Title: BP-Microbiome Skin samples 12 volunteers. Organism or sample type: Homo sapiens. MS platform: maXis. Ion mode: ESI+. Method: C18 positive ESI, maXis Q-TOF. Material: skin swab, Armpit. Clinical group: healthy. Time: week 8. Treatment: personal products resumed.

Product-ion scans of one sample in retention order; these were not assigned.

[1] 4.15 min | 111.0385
74.972:52 77.995:48 88.890:14 89.020:79 90.011:100 98.929:33 99.012:53 100.978:16 109.033:53

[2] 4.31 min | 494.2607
101.058:44 155.086:43 171.109:43 234.128:44 249.125:45 255.211:50 317.697:52 477.228:100 479.245:54 484.295:42

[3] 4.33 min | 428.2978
161.100:57 203.106:60 227.142:67 232.155:59 248.169:66 258.166:59 364.073:56 401.007:74 407.875:56 428.303:100

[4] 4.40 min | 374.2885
125.093:26 149.097:31 195.181:27 239.090:40 304.959:25 316.869:24 321.126:27 323.267:30 347.183:28 374.291:100

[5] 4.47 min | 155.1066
81.065:31 94.075:34 102.969:40 109.101:100 110.107:35 113.959:28 131.970:29 132.968:39 137.095:71 137.117:40

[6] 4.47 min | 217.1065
127.077:15 158.154:29 173.080:26 181.116:26 191.057:33 199.136:26 217.103:100

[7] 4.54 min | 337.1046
97.069:30 162.075:31 217.125:30 222.071:42 223.133:38 290.146:35 311.204:51 319.280:48 321.222:66 337.108:100

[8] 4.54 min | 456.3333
140.061:46 192.147:45 232.916:55 235.129:39 376.008:52 385.265:42 415.024:49 423.307:48 425.379:47 456.333:100

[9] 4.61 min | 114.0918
92.519:17 114.091:100

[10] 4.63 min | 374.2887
90.975:21 153.090:24 213.012:19 219.104:20 261.114:20 267.194:21 327.236:20 347.954:33 372.271:24 374.291:100

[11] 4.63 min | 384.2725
85.027:39 121.099:36 137.101:33 139.077:40 161.095:41 213.157:42 224.129:43 257.238:45 349.201:32 384.269:100

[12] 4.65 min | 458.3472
171.119:31 179.100:26 189.111:22 283.156:23 289.098:24 318.098:24 412.037:34 415.041:29 443.120:24 458.346:100

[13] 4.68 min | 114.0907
89.382:5 114.091:100

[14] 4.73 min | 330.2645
107.085:32 109.098:37 113.072:41 149.061:100 169.156:40 224.928:34 264.931:32 295.180:38 321.119:54 328.252:51

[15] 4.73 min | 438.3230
99.044:69 139.107:100 215.115:68 262.091:67 269.082:69 285.177:86 289.189:71 327.070:94 327.214:67 403.192:74

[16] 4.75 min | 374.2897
85.028:58 155.109:22 170.143:18 217.082:21 221.148:28 311.191:19 311.296:20 372.237:18 372.277:31 374.288:100

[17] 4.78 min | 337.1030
173.104:27 177.155:11 181.085:46 257.152:25 263.083:31 294.241:38 319.305:30 335.188:26 335.213:21 337.101:100

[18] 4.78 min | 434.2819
109.100:100 155.111:66 183.072:52 196.096:73 227.128:77 281.146:60 375.216:85 377.004:55 399.234:73 417.105:55

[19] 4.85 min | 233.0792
96.091:67 105.035:57 111.043:76 113.097:67 141.093:69 173.083:61 191.027:100 217.109:86 219.240:49 233.079:78

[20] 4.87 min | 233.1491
111.041:42 148.889:5 154.963:8 192.023:31 217.104:100 222.125:44 233.148:36

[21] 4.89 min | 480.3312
119.084:14 135.111:6 144.098:9 145.102:10 151.143:7 157.126:7 169.105:8 289.145:7 478.359:6 480.329:100

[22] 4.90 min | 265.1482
109.102:36 147.005:39 158.865:40 173.113:28 201.147:83 201.178:28 206.931:54 249.188:32 254.144:100 263.151:50

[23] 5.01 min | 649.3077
140.068:33 173.077:43 185.114:43 261.133:37 265.102:33 301.166:40 408.261:36 438.146:40 647.360:33 649.304:100

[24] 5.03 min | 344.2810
85.036:100 125.093:76 127.077:82 144.108:74 167.107:90 184.150:83 199.170:93 285.190:88 293.205:83 298.914:82

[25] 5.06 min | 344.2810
85.033:62 137.101:91 140.141:64 164.078:77 220.932:65 279.223:77 283.270:76 311.227:92 327.006:64 342.105:100

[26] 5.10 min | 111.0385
74.974:88 87.002:100 88.021:96 96.013:96 97.026:36 103.865:25

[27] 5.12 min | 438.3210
84.084:14 99.080:15 119.087:14 139.107:14 146.105:13 178.130:16 308.901:15 395.205:15 410.711:14 438.325:100

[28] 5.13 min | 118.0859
90.194:5 91.199:4 118.084:100

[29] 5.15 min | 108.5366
87.004:63 89.507:68 98.511:100

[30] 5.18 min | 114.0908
97.062:17 114.092:100

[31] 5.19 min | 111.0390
79.018:56 88.025:49 96.011:63 97.116:7 99.014:100 100.036:45 109.037:53 109.133:12

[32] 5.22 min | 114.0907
82.536:30 92.046:24 108.718:3 114.093:100

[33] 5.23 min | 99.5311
87.143:29 88.045:20 90.528:100 97.026:43 99.534:45

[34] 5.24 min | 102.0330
84.958:44 88.025:56 97.029:100 100.033:57

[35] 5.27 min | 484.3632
125.095:31 131.070:33 156.019:29 157.088:33 169.115:27 230.124:29 298.117:30 415.357:28 464.329:31 484.358:100

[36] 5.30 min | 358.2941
85.030:16 97.062:15 163.039:13 163.073:14 195.180:12 249.091:12 298.231:13 299.225:26 356.274:13 358.298:100

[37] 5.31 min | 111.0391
79.015:53 88.023:100 96.013:70 96.048:5 97.011:57 99.011:58

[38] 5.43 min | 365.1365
133.101:59 161.019:52 263.093:49 275.211:56 293.200:65 322.264:45 340.911:47 363.164:54 363.194:43 365.137:100

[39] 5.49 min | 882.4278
155.067:77 220.933:73 326.147:82 475.100:74 504.141:78 649.309:88 658.964:73 836.827:81 865.412:100 867.477:71

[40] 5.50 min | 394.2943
91.055:21 220.936:23 224.156:32 261.107:29 285.258:29 332.946:22 335.202:23 358.221:24 392.223:28 394.297:100

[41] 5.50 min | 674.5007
117.090:48 175.128:100 205.120:44 233.171:50 382.893:42 521.372:41 542.192:47 543.271:59 619.416:42 674.509:71

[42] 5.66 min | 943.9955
120.084:25 125.024:24 266.915:19 317.135:23 417.195:26 437.914:19 570.354:21 813.943:22 821.253:24 943.990:100

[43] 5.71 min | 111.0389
74.974:38 88.025:93 96.007:100

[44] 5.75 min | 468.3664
99.080:48 107.085:64 192.103:54 339.185:45 339.229:48 409.186:49 428.131:47 453.355:49 453.543:56 468.368:100

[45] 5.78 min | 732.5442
99.086:100 115.073:78 175.092:64 291.211:69 338.066:69 460.290:67 543.123:87 616.890:69 694.452:73 732.551:82

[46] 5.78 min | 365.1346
109.102:69 151.095:100 163.039:77 199.173:71 219.216:98 245.107:94 251.128:92 267.168:92 325.143:71 365.130:78

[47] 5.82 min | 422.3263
86.031:15 140.068:19 192.141:13 203.140:16 205.194:13 220.936:17 351.221:13 353.240:15 405.266:14 422.324:100

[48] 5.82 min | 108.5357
87.002:66 97.024:43 98.510:100

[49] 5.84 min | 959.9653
194.022:51 330.050:47 339.101:63 463.233:48 490.109:46 520.111:43 874.265:52 913.104:44 949.232:45 959.964:100

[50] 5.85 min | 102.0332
79.018:53 84.959:26 88.024:100 97.028:32

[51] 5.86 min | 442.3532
85.028:13 115.111:11 137.133:7 145.049:7 152.152:7 227.124:7 348.188:7 396.340:7 423.332:7 442.350:100

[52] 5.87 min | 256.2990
83.021:16 97.021:17 120.989:11 121.103:15 149.059:15 158.151:13 163.074:12 191.178:15 239.155:13 256.299:100

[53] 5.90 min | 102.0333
88.021:33 97.026:100

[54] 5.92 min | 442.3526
111.115:18 161.138:17 205.202:16 231.982:15 239.244:17 357.234:15 394.146:15 394.905:18 423.324:17 442.351:100

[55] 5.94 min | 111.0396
79.018:50 98.512:100 99.533:60 106.532:44 108.534:55

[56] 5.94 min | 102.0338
88.019:100 88.036:49 97.026:55

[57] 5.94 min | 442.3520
171.119:45 209.160:43 229.196:46 263.209:52 290.906:67 302.970:39 314.186:55 377.228:37 425.248:40 442.353:100

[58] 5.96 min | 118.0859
101.024:18 118.086:100

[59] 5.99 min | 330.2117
80.948:53 149.058:100 248.896:72 254.909:47 269.173:57 271.163:68 272.835:59 287.103:52 296.202:55 303.184:52

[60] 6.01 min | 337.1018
123.042:38 135.955:37 152.096:40 203.137:33 277.174:39 280.140:45 296.082:28 319.280:41 335.184:39 337.105:100

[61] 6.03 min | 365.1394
101.060:91 107.050:97 136.074:100 194.957:66 245.128:66 287.185:78 287.212:69 329.238:69 347.039:77 349.298:61

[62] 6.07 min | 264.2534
89.057:17 99.115:15 107.070:100 108.074:28 136.074:21 138.047:29 157.061:15 189.051:11 247.230:63 248.232:26

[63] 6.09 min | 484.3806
133.083:72 172.088:47 239.149:42 265.151:45 297.249:41 346.224:50 446.122:44 467.359:48 481.316:49 484.381:100

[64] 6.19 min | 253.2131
113.131:34 123.122:49 133.094:31 167.110:44 175.134:36 209.116:24 213.224:33 239.088:34 251.059:37 253.212:100

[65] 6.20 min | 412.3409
89.057:43 97.101:38 114.100:40 166.096:35 193.168:37 295.815:36 351.247:31 353.258:42 409.761:33 412.342:100

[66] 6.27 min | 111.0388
88.023:100 99.014:79 107.872:26

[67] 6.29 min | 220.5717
105.033:100 160.989:43 163.076:64 179.001:68 179.124:52 209.065:69 215.021:82 215.040:43 218.073:53

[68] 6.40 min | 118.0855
113.021:28 118.086:100

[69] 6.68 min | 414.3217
89.068:40 127.144:33 165.089:82 220.941:32 271.155:100 271.219:33 272.154:38 397.291:80 398.295:44 414.327:39

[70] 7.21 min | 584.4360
133.112:51 149.025:55 173.154:93 268.277:54 283.200:56 283.259:100 295.166:51 353.165:53 547.440:52 584.433:90

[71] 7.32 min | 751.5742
173.151:100 178.954:39 233.179:43 238.897:34 283.262:49 311.291:37 317.188:36 327.761:43 501.886:35 743.565:36

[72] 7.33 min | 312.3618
95.090:8 101.002:5 107.967:6 151.102:6 181.168:6 193.790:9 220.865:5 279.725:6 305.706:8 312.363:100

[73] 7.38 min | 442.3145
90.973:8 105.033:18 118.090:8 123.120:10 149.059:100 150.064:14 183.113:11 425.228:8 425.277:8 442.313:23

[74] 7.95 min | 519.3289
109.098:15 177.113:19 249.213:13 264.194:14 291.143:15 319.177:14 503.303:14 509.463:17 516.395:24 519.329:100

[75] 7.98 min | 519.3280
125.096:38 188.104:37 199.130:50 277.118:39 327.236:37 410.329:36 453.177:34 484.392:34 516.399:36 519.328:100

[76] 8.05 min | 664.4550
133.089:16 155.071:10 261.136:8 311.295:100 311.342:9 312.297:25 655.948:13 656.938:11 658.908:11 664.452:43

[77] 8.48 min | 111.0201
99.434:18 99.515:42 99.674:16 100.009:33 101.330:9 108.519:100 109.520:41

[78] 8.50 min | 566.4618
87.052:6 115.111:9 152.111:6 206.141:6 261.085:6 311.295:100 312.295:21 549.434:15 550.444:5 566.463:14

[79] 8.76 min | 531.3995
99.080:10 115.075:18 115.112:48 117.091:100 118.094:18 173.153:34 175.133:44 233.173:29 234.177:10 291.218:26

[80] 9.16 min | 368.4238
82.940:4 101.056:4 145.141:5 162.907:4 177.116:3 179.042:3 211.218:5 252.870:3 271.164:4 368.425:100

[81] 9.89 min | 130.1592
129.064:17 130.096:6 130.112:13 130.159:100

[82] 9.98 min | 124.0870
88.025:34 88.950:23 102.968:19 105.003:35 106.003:25 106.959:24 109.042:25 113.038:20 114.020:29 124.088:100

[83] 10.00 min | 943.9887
152.062:17 261.937:16 453.763:13 594.393:21 704.605:15 707.706:13 759.976:16 843.593:14 885.931:13 943.989:100
